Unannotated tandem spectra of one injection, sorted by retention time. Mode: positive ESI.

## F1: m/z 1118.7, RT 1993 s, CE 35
1086.8 / 999; 956.2 / 49; 890.6 / 147; 807.2 / 91; 664.4 / 227
637.1 / 306; 526.1 / 98

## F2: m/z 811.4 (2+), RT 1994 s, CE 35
1222.7 / 76; 1221.6 / 51; 1166.5 / 49; 1165.4 / 154; 1164.5 / 141
1066.6 / 63; 1065.5 / 64; 994.4 / 34; 801.7 / 35; 794.0 / 68
793.2 / 52; 789.0 / 57; 788.2 / 174; 737.6 / 185; 736.7 / 999
727.8 / 30; 722.7 / 141; 681.1 / 124; 680.1 / 429; 666.5 / 76
665.9 / 68

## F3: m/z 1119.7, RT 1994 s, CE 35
1101.9 / 207; 1101.0 / 558; 1091.8 / 664; 1060.8 / 313; 1053.5 / 507
1049.5 / 508; 1008.4 / 482; 1007.0 / 999; 990.1 / 583; 906.3 / 231
889.5 / 300; 821.6 / 604; 811.6 / 301; 777.1 / 482; 682.5 / 101
637.3 / 353; 426.2 / 385

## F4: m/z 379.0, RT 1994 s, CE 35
310.9 / 999; 309.9 / 343

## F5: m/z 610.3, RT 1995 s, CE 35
592.2 / 36; 578.3 / 121; 577.2 / 201; 449.4 / 301; 448.3 / 999
437.2 / 38; 436.2 / 132; 398.2 / 356; 397.3 / 951; 368.1 / 104
366.2 / 57; 365.2 / 119; 236.1 / 63; 195.0 / 160

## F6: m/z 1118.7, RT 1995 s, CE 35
1100.6 / 297; 998.4 / 699; 956.4 / 498; 955.0 / 288; 938.4 / 368
794.4 / 999; 732.0 / 703; 655.2 / 249; 584.3 / 219; 476.4 / 126
385.5 / 445

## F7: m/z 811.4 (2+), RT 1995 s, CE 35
1222.6 / 44; 1221.5 / 43; 1166.5 / 44; 1165.5 / 133; 1164.5 / 145
1066.5 / 51; 1065.5 / 61; 994.5 / 31; 801.7 / 56; 793.6 / 90
789.0 / 41; 788.1 / 188; 737.5 / 237; 736.6 / 999; 727.7 / 43
722.7 / 117; 681.0 / 97; 680.1 / 458; 667.0 / 33; 666.0 / 111

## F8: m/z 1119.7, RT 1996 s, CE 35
1102.7 / 73; 1101.8 / 769; 1092.2 / 544; 1075.9 / 217; 1073.6 / 384
1061.2 / 200; 1008.6 / 428; 1006.4 / 82; 962.5 / 231; 957.9 / 90
957.1 / 999; 922.6 / 714; 921.5 / 352; 895.6 / 106; 845.2 / 178
758.9 / 278; 684.8 / 200

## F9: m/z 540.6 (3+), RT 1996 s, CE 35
736.7 / 163; 556.9 / 222; 523.3 / 999; 522.1 / 449; 512.4 / 261
495.2 / 87; 482.8 / 61; 480.8 / 236; 479.2 / 296; 468.7 / 260
439.3 / 268; 424.6 / 227; 420.5 / 198; 409.1 / 185; 407.7 / 137
403.1 / 217; 390.0 / 155; 378.4 / 253; 362.4 / 156; 353.8 / 129
342.4 / 71; 210.1 / 163

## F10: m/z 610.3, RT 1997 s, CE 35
592.3 / 35; 578.3 / 100; 577.2 / 218; 449.3 / 254; 448.2 / 926
437.2 / 30; 436.2 / 99; 434.2 / 31; 398.3 / 267; 397.2 / 999
368.1 / 111; 366.3 / 47; 365.3 / 109; 236.1 / 59; 195.0 / 138

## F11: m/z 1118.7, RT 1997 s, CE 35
1101.7 / 594; 1100.8 / 679; 956.0 / 999; 881.6 / 471; 809.7 / 66
807.5 / 195; 793.4 / 450; 786.5 / 513; 705.3 / 272; 671.5 / 387
668.4 / 87; 650.7 / 174; 330.2 / 538

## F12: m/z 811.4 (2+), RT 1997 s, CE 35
1222.7 / 61; 1221.5 / 64; 1166.6 / 37; 1165.6 / 132; 1164.6 / 180
1066.5 / 51; 1065.5 / 65; 994.4 / 47; 801.7 / 38; 794.0 / 70
793.2 / 65; 789.1 / 70; 788.2 / 209; 737.5 / 247; 736.7 / 999
727.8 / 39; 723.6 / 32; 722.7 / 125; 681.0 / 119; 680.1 / 500
666.5 / 120; 665.8 / 60

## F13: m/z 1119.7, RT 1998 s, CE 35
1101.5 / 312; 1091.9 / 999; 1075.7 / 57; 1073.6 / 167; 1062.0 / 116
1034.1 / 105; 1006.8 / 202; 986.6 / 149; 983.9 / 111; 957.1 / 353
876.6 / 233; 869.5 / 261; 837.4 / 521; 759.4 / 104; 739.4 / 86
732.8 / 344; 497.5 / 74

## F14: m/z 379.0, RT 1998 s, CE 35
311.0 / 999; 310.0 / 329

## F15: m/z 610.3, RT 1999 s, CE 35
592.3 / 32; 578.3 / 103; 577.3 / 238; 449.2 / 263; 448.2 / 977
436.2 / 135; 434.2 / 31; 398.3 / 260; 397.3 / 999; 368.2 / 97
366.3 / 56; 365.3 / 130; 236.3 / 63; 195.1 / 150

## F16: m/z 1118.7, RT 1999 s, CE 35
1100.3 / 192; 1039.4 / 233; 1026.4 / 999; 962.2 / 116; 956.3 / 314
920.5 / 45; 871.9 / 153; 794.7 / 254; 665.3 / 102; 653.5 / 95
609.5 / 114; 499.2 / 124

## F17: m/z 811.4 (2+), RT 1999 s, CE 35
1222.5 / 64; 1221.5 / 36; 1165.6 / 97; 1164.6 / 127; 1066.6 / 58
1065.5 / 50; 994.6 / 51; 802.2 / 44; 793.7 / 101; 792.9 / 42
789.0 / 68; 788.2 / 151; 738.0 / 41; 737.4 / 208; 736.6 / 999
728.4 / 30; 727.7 / 42; 722.7 / 122; 681.0 / 82; 680.1 / 507
666.5 / 89; 665.8 / 50

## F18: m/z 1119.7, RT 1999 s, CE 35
1087.5 / 842; 1061.5 / 554; 990.6 / 306; 957.4 / 888; 956.5 / 386
867.5 / 611; 859.9 / 168; 836.0 / 524; 822.6 / 367; 807.3 / 290
777.4 / 354; 766.3 / 130; 761.4 / 243; 717.4 / 900; 683.5 / 999
654.1 / 805; 601.9 / 525; 522.0 / 381

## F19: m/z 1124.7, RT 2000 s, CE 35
1106.7 / 205; 1105.7 / 216; 1096.6 / 30; 1095.6 / 34; 1066.6 / 864
1065.6 / 999; 1038.7 / 31; 1037.7 / 42; 995.7 / 67; 994.6 / 77

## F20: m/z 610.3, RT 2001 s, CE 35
592.3 / 34; 578.3 / 99; 577.3 / 235; 449.3 / 240; 448.2 / 987
437.2 / 31; 436.1 / 144; 434.3 / 31; 398.3 / 277; 397.3 / 999
368.2 / 114; 366.4 / 42; 365.3 / 112; 236.3 / 96; 195.2 / 159
174.2 / 32

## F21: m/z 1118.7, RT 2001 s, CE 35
1100.0 / 308; 956.5 / 379; 938.5 / 680; 896.7 / 73; 858.2 / 389
809.4 / 999; 792.5 / 431; 681.7 / 511; 645.7 / 422; 575.1 / 267
519.4 / 83; 367.0 / 205

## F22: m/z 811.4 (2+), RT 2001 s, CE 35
1222.5 / 60; 1221.6 / 51; 1166.6 / 39; 1165.6 / 129; 1164.6 / 165
1066.4 / 62; 1065.4 / 57; 994.4 / 34; 793.7 / 60; 792.7 / 43
788.9 / 60; 788.1 / 173; 737.5 / 246; 736.6 / 999; 727.9 / 55
722.6 / 107; 680.5 / 326; 679.9 / 251; 666.9 / 33; 666.1 / 117

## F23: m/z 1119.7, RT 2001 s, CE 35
1101.3 / 917; 1092.5 / 140; 1091.6 / 287; 1061.7 / 180; 962.8 / 89
957.5 / 999; 830.3 / 601; 810.6 / 283; 778.2 / 96; 777.0 / 235
665.3 / 270; 640.5 / 88; 462.7 / 227

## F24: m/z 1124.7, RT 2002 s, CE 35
1106.6 / 233; 1105.7 / 251; 1096.7 / 38; 1095.7 / 36; 1066.6 / 841
1065.7 / 999; 1038.6 / 41; 995.6 / 57; 994.5 / 81

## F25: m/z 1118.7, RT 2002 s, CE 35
1088.6 / 289; 1075.7 / 501; 1049.9 / 74; 1038.2 / 137; 956.3 / 999
938.2 / 423; 838.1 / 74; 809.4 / 215; 794.3 / 539; 776.4 / 240
750.4 / 402; 666.2 / 275; 652.2 / 46; 633.6 / 471

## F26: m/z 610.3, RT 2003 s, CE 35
592.2 / 41; 578.3 / 84; 577.2 / 221; 449.3 / 192; 448.2 / 937
436.1 / 133; 398.4 / 214; 397.3 / 999; 368.2 / 109; 366.2 / 43
365.2 / 111; 236.2 / 58; 195.1 / 139

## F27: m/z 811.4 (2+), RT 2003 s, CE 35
1222.6 / 80; 1221.5 / 89; 1166.7 / 45; 1165.6 / 173; 1164.5 / 281
1066.5 / 78; 1065.5 / 109; 995.5 / 41; 994.4 / 55; 801.7 / 86
794.2 / 63; 793.2 / 144; 788.9 / 81; 788.2 / 287; 737.0 / 999
736.4 / 920; 728.6 / 52; 727.7 / 51; 722.6 / 245; 680.5 / 489
679.8 / 419; 666.1 / 206

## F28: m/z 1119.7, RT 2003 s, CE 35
1117.7 / 229; 1101.9 / 173; 1101.2 / 269; 1091.9 / 587; 1016.1 / 460
1009.7 / 669; 978.6 / 235; 957.3 / 999; 952.5 / 343; 939.5 / 744
792.3 / 280; 649.2 / 337; 625.4 / 657

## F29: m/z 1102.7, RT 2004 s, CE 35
1084.6 / 280; 1083.5 / 182; 1044.5 / 134; 1043.5 / 154; 989.4 / 31
971.5 / 37; 970.5 / 35; 893.4 / 32; 892.5 / 119; 891.4 / 60
746.4 / 33; 745.4 / 37; 666.3 / 356; 665.3 / 999; 648.3 / 132
647.3 / 274; 607.2 / 89; 504.3 / 48; 486.3 / 160; 485.2 / 216
339.3 / 56

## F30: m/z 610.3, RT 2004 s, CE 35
592.3 / 35; 578.3 / 86; 577.3 / 211; 449.3 / 225; 448.2 / 972
437.2 / 35; 436.2 / 149; 434.3 / 33; 398.2 / 245; 397.2 / 999
368.2 / 109; 366.3 / 42; 365.2 / 125; 236.1 / 74; 195.1 / 131

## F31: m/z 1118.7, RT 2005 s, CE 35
1100.8 / 668; 1090.1 / 257; 971.1 / 885; 964.2 / 358; 956.3 / 525
938.2 / 601; 829.6 / 999; 776.0 / 993; 718.4 / 187; 613.6 / 282
375.2 / 456

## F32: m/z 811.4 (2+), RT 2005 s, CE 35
1222.6 / 73; 1221.5 / 62; 1166.6 / 38; 1165.5 / 112; 1164.5 / 111
1066.5 / 49; 1065.6 / 70; 994.4 / 43; 801.8 / 33; 794.0 / 53
793.2 / 78; 789.0 / 47; 788.1 / 202; 737.5 / 183; 736.6 / 999
728.7 / 31; 727.7 / 56; 722.7 / 95; 681.0 / 109; 680.1 / 466
666.1 / 121

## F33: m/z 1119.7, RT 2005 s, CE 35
1101.5 / 111; 1092.1 / 390; 1033.0 / 319; 987.5 / 999; 977.6 / 111
962.7 / 842; 958.4 / 834; 957.2 / 856; 948.1 / 418; 909.5 / 122
810.3 / 206; 799.5 / 478; 784.8 / 424; 607.4 / 257; 487.2 / 816

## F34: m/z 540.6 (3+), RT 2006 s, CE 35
735.2 / 319; 566.6 / 124; 523.3 / 482; 522.6 / 964; 512.5 / 224
498.1 / 255; 495.5 / 201; 491.7 / 999; 488.3 / 158; 472.5 / 397
448.3 / 112; 393.7 / 321; 380.0 / 440; 378.6 / 480; 366.3 / 223
356.0 / 312; 337.2 / 197; 331.3 / 356; 296.1 / 544; 294.4 / 126
251.1 / 191; 205.0 / 286

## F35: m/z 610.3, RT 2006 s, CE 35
592.3 / 35; 578.3 / 109; 577.3 / 205; 449.2 / 299; 448.2 / 999
437.3 / 42; 436.2 / 133; 398.3 / 319; 397.2 / 989; 368.2 / 112
366.2 / 51; 365.2 / 124; 236.1 / 73; 195.1 / 143

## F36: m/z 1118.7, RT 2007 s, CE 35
1062.4 / 62; 1060.0 / 135; 998.1 / 785; 956.3 / 348; 908.2 / 192
892.5 / 488; 793.5 / 349; 740.6 / 120; 666.3 / 107; 630.6 / 999

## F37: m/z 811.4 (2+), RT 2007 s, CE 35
1222.6 / 49; 1221.6 / 53; 1165.6 / 85; 1164.5 / 141; 1066.5 / 43
1065.5 / 67; 995.3 / 30; 994.4 / 35; 801.8 / 74; 794.0 / 44
793.2 / 78; 789.0 / 56; 788.1 / 161; 737.5 / 160; 736.6 / 999
727.8 / 46; 723.2 / 83; 722.4 / 63; 681.0 / 91; 680.1 / 487
666.9 / 31; 666.1 / 127

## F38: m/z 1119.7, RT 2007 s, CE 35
1092.0 / 336; 992.3 / 444; 877.5 / 703; 861.2 / 885; 695.5 / 999
650.3 / 437; 584.3 / 301; 529.3 / 832; 486.1 / 177; 444.6 / 150
417.0 / 268

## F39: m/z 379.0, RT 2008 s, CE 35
311.0 / 999; 310.0 / 320

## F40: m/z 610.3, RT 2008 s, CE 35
592.3 / 33; 578.4 / 83; 577.3 / 227; 449.2 / 211; 448.2 / 955
436.1 / 144; 398.3 / 245; 397.3 / 999; 368.2 / 103; 366.3 / 31
365.2 / 137; 236.2 / 57; 195.1 / 145

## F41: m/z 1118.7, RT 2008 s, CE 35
1100.5 / 599; 1086.4 / 593; 852.5 / 180; 666.3 / 604; 486.3 / 999

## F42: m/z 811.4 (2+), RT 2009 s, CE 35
1222.6 / 46; 1221.6 / 68; 1165.5 / 124; 1164.5 / 139; 1066.5 / 37
1065.5 / 67; 994.5 / 32; 801.9 / 73; 794.1 / 41; 793.2 / 58
788.1 / 187; 737.4 / 154; 736.6 / 999; 727.7 / 43; 722.7 / 120
681.0 / 84; 680.1 / 451; 666.1 / 114

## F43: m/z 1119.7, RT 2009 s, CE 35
1071.6 / 409; 989.4 / 130; 963.1 / 557; 957.3 / 768; 863.5 / 204
796.7 / 392; 795.5 / 999; 635.9 / 179; 610.2 / 188

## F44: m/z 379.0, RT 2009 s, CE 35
310.9 / 999; 309.9 / 300

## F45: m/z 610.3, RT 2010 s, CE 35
592.2 / 46; 578.3 / 94; 577.3 / 231; 449.3 / 240; 448.2 / 999
436.2 / 120; 434.2 / 39; 398.3 / 258; 397.2 / 968; 368.1 / 116
366.3 / 56; 365.2 / 124; 236.1 / 62; 195.2 / 130

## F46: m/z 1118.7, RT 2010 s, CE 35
1102.1 / 495; 1086.7 / 124; 1022.7 / 999; 989.3 / 650; 956.8 / 264
902.3 / 444; 840.7 / 186; 829.0 / 556; 794.4 / 191; 776.4 / 129
568.4 / 318

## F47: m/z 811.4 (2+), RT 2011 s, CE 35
1222.6 / 78; 1221.6 / 66; 1166.7 / 31; 1165.6 / 177; 1164.6 / 135
1066.5 / 80; 1065.5 / 49; 994.4 / 31; 802.2 / 47; 793.9 / 106
788.7 / 162; 788.0 / 98; 737.6 / 319; 736.7 / 999; 728.0 / 57
723.5 / 50; 722.7 / 143; 680.3 / 616; 667.0 / 51; 666.2 / 142
308.2 / 40

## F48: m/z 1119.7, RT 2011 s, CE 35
1091.7 / 278; 1047.7 / 405; 1035.6 / 999; 1023.7 / 232; 989.5 / 210
964.5 / 372; 957.3 / 991; 884.6 / 373; 877.6 / 173; 813.4 / 433
796.6 / 78; 777.3 / 282; 776.5 / 194; 733.5 / 732; 723.7 / 187

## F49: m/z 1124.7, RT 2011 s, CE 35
1106.6 / 258; 1105.7 / 181; 1095.7 / 33; 1066.6 / 999; 1065.6 / 737
1038.7 / 38; 995.7 / 63; 994.6 / 69

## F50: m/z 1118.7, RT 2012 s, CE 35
1111.7 / 76; 1100.6 / 698; 1074.1 / 673; 1032.6 / 485; 989.9 / 999
962.8 / 157; 956.3 / 889; 902.6 / 363; 664.0 / 263; 552.1 / 260

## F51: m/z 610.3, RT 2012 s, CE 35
592.3 / 34; 578.3 / 81; 577.3 / 229; 449.2 / 253; 448.3 / 999
437.3 / 35; 436.1 / 142; 398.3 / 230; 397.3 / 972; 368.2 / 111
366.3 / 51; 365.2 / 107; 236.1 / 68; 195.1 / 161

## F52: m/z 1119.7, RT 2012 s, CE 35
1091.9 / 911; 1091.3 / 324; 1045.8 / 346; 1008.6 / 310; 983.9 / 177
981.7 / 222; 957.3 / 150; 921.9 / 291; 909.5 / 202; 877.7 / 767
840.9 / 406; 776.4 / 928; 715.5 / 999; 687.4 / 248; 545.2 / 565

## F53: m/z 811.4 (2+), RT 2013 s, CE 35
1222.7 / 40; 1221.6 / 61; 1165.6 / 99; 1164.6 / 159; 1066.6 / 52
1065.5 / 58; 801.8 / 70; 794.1 / 31; 793.3 / 66; 788.6 / 139
787.9 / 111; 737.4 / 138; 736.6 / 999; 728.0 / 60; 722.6 / 121
680.5 / 283; 679.8 / 253; 666.2 / 130

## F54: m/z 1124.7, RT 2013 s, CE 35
1106.7 / 214; 1105.7 / 243; 1096.7 / 34; 1095.6 / 35; 1066.6 / 878
1065.7 / 999; 1037.7 / 34; 995.6 / 59; 994.6 / 72

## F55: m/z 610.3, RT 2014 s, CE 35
578.3 / 73; 577.3 / 211; 449.3 / 224; 448.3 / 999; 436.2 / 113
398.3 / 236; 397.3 / 999; 368.2 / 107; 366.3 / 36; 365.2 / 129
236.2 / 71; 195.1 / 141

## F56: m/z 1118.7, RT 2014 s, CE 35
1101.2 / 130; 1099.9 / 143; 1082.6 / 79; 1075.0 / 174; 1001.1 / 38
956.3 / 690; 884.7 / 365; 858.2 / 172; 843.1 / 324; 818.6 / 291
794.4 / 999; 705.6 / 194; 684.3 / 178; 673.5 / 87; 671.5 / 62
484.3 / 172; 375.3 / 190

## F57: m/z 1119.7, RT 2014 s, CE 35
1091.6 / 108; 1087.2 / 226; 1069.8 / 190; 1021.1 / 199; 957.4 / 999
903.5 / 304; 795.4 / 454; 777.4 / 78; 768.4 / 71; 719.4 / 238
705.8 / 69; 657.0 / 165; 606.6 / 195; 528.0 / 470; 514.4 / 43
486.5 / 107

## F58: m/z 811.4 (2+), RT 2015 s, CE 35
1222.5 / 53; 1221.6 / 81; 1166.7 / 60; 1165.6 / 175; 1164.6 / 225
1066.5 / 55; 1065.5 / 120; 994.5 / 61; 801.9 / 84; 794.1 / 80
793.3 / 108; 788.6 / 208; 787.8 / 106; 737.0 / 999; 736.3 / 650
727.7 / 53; 723.5 / 65; 722.7 / 160; 681.0 / 159; 680.1 / 645
666.8 / 49; 666.1 / 143

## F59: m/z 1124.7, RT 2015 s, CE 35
1106.7 / 230; 1105.6 / 229; 1096.7 / 31; 1095.7 / 37; 1066.6 / 983
1065.7 / 999; 1038.7 / 39; 1037.6 / 36; 995.6 / 74; 994.6 / 76

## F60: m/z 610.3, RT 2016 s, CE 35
591.4 / 32; 578.3 / 104; 577.3 / 227; 449.2 / 300; 448.3 / 982
436.2 / 140; 398.4 / 258; 397.3 / 999; 368.2 / 110; 366.2 / 46
365.2 / 120; 236.2 / 84; 195.2 / 157

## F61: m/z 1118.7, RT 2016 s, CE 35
1064.5 / 43; 1022.5 / 31; 961.6 / 66; 956.4 / 999; 938.5 / 68
920.3 / 63; 794.3 / 568; 775.6 / 54; 731.9 / 48; 705.6 / 76
409.1 / 42

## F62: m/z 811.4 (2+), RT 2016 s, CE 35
1222.6 / 84; 1221.6 / 101; 1166.7 / 60; 1165.5 / 161; 1164.6 / 184
1066.5 / 76; 1065.5 / 99; 994.4 / 47; 801.7 / 63; 794.0 / 85
793.2 / 79; 789.0 / 55; 788.2 / 310; 737.0 / 999; 736.3 / 578
727.8 / 68; 723.5 / 51; 722.7 / 178; 681.1 / 120; 680.1 / 638
666.5 / 116; 665.8 / 76

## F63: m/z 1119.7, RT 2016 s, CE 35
1097.2 / 82; 1092.3 / 39; 1087.3 / 104; 1075.8 / 36; 1043.2 / 52
1039.1 / 32; 1023.4 / 54; 990.7 / 117; 957.4 / 999; 956.0 / 70
939.0 / 60; 903.5 / 58; 885.7 / 40; 837.5 / 100; 822.9 / 77
818.3 / 97; 805.6 / 62; 795.3 / 285; 794.4 / 70; 777.5 / 54
674.4 / 58; 588.1 / 40

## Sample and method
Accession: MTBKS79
